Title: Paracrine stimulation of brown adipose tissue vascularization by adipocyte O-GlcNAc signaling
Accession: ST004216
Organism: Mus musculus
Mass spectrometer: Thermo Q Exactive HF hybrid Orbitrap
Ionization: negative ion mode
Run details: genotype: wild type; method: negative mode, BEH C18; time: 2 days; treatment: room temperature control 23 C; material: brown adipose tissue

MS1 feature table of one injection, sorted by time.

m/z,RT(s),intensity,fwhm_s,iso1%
923.508,639,1.1e4,2,-
333.280,640,5.4e4,7,22
766.504,640,2.0e4,11,41
813.493,640,1.7e4,8,-
383.296,640,1.3e4,2,-
369.301,640,1.2e4,2,-
859.538,640,8.5e4,8,44
699.519,640,4.6e4,11,27
505.332,641,6.7e4,4,37
159.103,641,1.8e4,152,-
492.915,641,1.6e4,13,-
495.303,642,3.7e4,4,37
242.943,642,1.6e4,49,-
810.568,642,1.5e4,30,-
698.515,642,1.1e5,11,-
856.612,642,2.6e4,15,56
145.087,642,1.6e4,151,-
457.334,642,1.4e4,3,-
861.544,642,1.3e4,8,-
279.226,642,1.2e4,39,-
455.318,642,1.2e4,5,-
403.306,643,2.4e5,3,20
723.597,643,6.6e4,3,39
722.601,643,1.6e4,3,-
316.948,644,1.3e5,54,-
641.574,644,1.9e4,3,-
750.547,644,1.3e4,13,63
248.960,644,2.4e5,55,5
102.957,644,1.2e5,56,-
104.954,644,4.3e4,52,-
487.226,644,3.2e4,5,31
555.215,644,1.6e4,4,-
186.929,644,1.6e4,15,-
240.929,644,1.2e4,29,-
368.242,645,1.1e5,4,20
419.239,645,6.0e4,4,16
329.270,645,3.9e4,4,-
341.223,645,2.5e4,4,-
383.189,645,2.5e4,4,-
589.518,645,2.4e4,3,-
70.817,645,1.9e4,4,-
481.330,645,1.3e4,29,-
571.498,645,8.2e4,11,-
897.494,645,1.5e4,4,-
800.548,646,6.4e4,11,53
574.498,646,1.3e4,11,-
712.495,647,7.6e4,7,40
923.508,647,6.8e4,4,50
599.519,647,2.6e4,10,-
461.249,647,2.2e4,4,49
766.544,647,1.9e4,11,-
945.492,647,1.8e4,4,63
780.484,647,1.5e4,6,-
884.567,647,1.2e4,12,-
572.501,647,3.1e4,11,-
836.586,647,1.3e4,15,55
359.295,648,2.9e4,3,-
874.564,649,2.0e5,10,53
816.579,649,6.2e4,12,43
943.556,649,2.6e4,9,28
748.533,649,1.2e5,16,-
728.526,649,1.2e4,14,49
812.584,649,1.2e4,13,-
573.494,650,2.5e4,11,-
367.238,650,1.6e4,3,-
377.267,650,1.6e5,4,22
598.517,650,6.5e4,12,-
394.257,650,6.3e4,4,23
445.255,650,3.6e4,4,-
355.285,650,2.4e4,4,-
816.519,650,2.2e4,16,-
513.242,650,1.8e4,4,-
77.321,650,1.6e4,3,-
749.536,651,5.7e4,16,22
942.552,651,3.6e4,10,-
786.511,652,1.9e5,7,51
854.499,652,3.2e4,7,53
790.542,652,2.6e4,26,52
922.485,652,1.4e4,7,-
491.359,652,2.9e5,15,26
775.601,653,2.7e4,11,60
915.601,653,2.0e4,5,61
928.595,655,1.8e4,13,61
897.493,655,1.7e4,4,52
887.569,655,1.7e4,34,-
239.060,655,1.3e4,4,-
652.481,655,1.2e4,12,-
461.249,655,3.4e4,5,61
771.522,655,2.8e4,7,-
923.508,656,1.5e5,5,50
1013.478,656,1.3e4,5,49
945.492,656,4.5e4,5,61
778.564,658,2.0e5,12,47
846.552,658,4.7e4,11,54
651.477,658,1.9e4,15,-
883.538,659,5.4e4,9,55
381.260,659,2.8e4,9,-
914.538,659,2.3e4,12,47
335.295,661,1.9e4,3,-
187.134,661,1.3e4,153,-
